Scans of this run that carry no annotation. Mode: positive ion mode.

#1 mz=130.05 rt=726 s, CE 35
129.84 100
111.90 1
101.92 1
83.82 33

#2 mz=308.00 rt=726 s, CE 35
307.92 100
298.87 2
290.95 8
290.04 11
289.41 2
280.96 3
279.97 89
266.94 1
265.85 38
263.01 2
244.95 9
243.94 44
208.86 4
207.84 4
201.78 15
179.92 2
178.83 5
174.72 4

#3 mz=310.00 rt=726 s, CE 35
309.94 90
293.12 6
292.12 14
281.86 100
275.20 3
267.77 43
265.03 2
251.89 2
246.96 5
245.91 36
243.92 16
210.96 2
208.89 5
203.80 10
201.91 6
180.12 2
176.92 46
113.96 5

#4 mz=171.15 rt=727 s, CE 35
170.96 89
152.93 39
142.96 1
140.98 16
135.05 2
129.87 5
124.95 2
110.96 7
88.77 100
71.73 7

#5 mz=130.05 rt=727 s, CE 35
129.82 100
112.93 1
111.88 1
101.88 1
83.93 31

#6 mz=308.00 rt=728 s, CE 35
307.92 100
299.07 2
291.05 8
289.99 14
280.88 2
279.97 95
272.93 2
272.30 2
265.81 47
245.01 9
243.94 54
222.90 1
209.03 4
207.94 6
201.85 18
194.94 1
179.00 5
174.87 3

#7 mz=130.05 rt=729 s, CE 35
129.86 100
111.92 1
101.89 1
83.82 33

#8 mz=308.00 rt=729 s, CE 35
307.95 100
291.12 13
290.04 12
279.98 95
265.90 42
262.95 2
261.94 2
247.91 2
246.00 2
244.88 9
243.97 56
223.03 2
208.97 4
207.94 5
201.80 15
178.87 6
174.93 3
161.94 2

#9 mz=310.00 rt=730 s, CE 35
309.89 100
293.00 5
292.06 17
282.02 97
267.94 40
267.25 3
247.07 6
245.98 30
245.17 3
243.94 17
212.06 3
209.82 2
208.94 3
204.01 9
201.87 5
189.00 3
176.99 39
113.85 4

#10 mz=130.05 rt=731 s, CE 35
129.82 100
112.98 1
101.91 1
83.77 33

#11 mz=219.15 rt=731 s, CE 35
202.96 100
71.89 1

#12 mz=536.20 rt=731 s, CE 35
500.87 1
410.79 100
410.03 12
392.83 66
374.99 17
374.23 5
357.14 3
356.49 2
338.84 2
271.04 1
253.07 1
248.87 13
231.02 15
230.35 1
212.98 4

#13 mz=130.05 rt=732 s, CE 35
129.89 100
111.93 1
101.91 1
83.78 33

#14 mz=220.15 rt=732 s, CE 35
220.04 8
203.01 100
71.90 1

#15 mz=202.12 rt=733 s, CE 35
202.22 100
193.90 2
160.04 5
131.22 87

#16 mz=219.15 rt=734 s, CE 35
203.05 100
202.16 4
71.82 1

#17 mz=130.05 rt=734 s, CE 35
129.87 100
101.88 1
83.81 33

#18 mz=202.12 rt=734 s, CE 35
202.19 100
160.20 7
131.20 98
130.57 5

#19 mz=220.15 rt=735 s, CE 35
220.06 7
202.97 100

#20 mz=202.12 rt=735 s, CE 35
202.17 100
160.17 5
159.56 1
131.30 89
130.63 7

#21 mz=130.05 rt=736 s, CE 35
129.82 100
112.96 1
111.90 1
83.78 32

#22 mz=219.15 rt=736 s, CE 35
202.93 100
71.81 1

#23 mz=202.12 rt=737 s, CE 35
202.16 100
160.13 6
131.16 97

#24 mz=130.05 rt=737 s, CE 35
129.84 100
111.88 1
101.89 1
83.78 32

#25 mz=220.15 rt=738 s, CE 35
220.00 7
202.97 100
71.85 1

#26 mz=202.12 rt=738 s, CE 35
202.17 100
160.13 7
131.34 92
130.72 14

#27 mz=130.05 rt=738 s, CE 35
129.87 100
111.88 1
101.93 1
83.81 32

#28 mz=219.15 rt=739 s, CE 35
202.97 100
71.84 1

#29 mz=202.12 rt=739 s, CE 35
202.13 100
160.09 5
131.30 72
130.64 6

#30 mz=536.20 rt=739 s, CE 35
500.61 2
428.16 1
410.77 100
410.16 18
409.17 1
393.02 52
392.36 15
374.79 23
356.88 4
338.82 2
270.86 2
248.86 14
230.93 18
212.89 3

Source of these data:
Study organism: Solanum lycopersicum
Instrument: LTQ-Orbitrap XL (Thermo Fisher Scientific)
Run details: dev stage: stage 4 fruit; isolate: KTP001; organism: Solanum lycopersicum
Title: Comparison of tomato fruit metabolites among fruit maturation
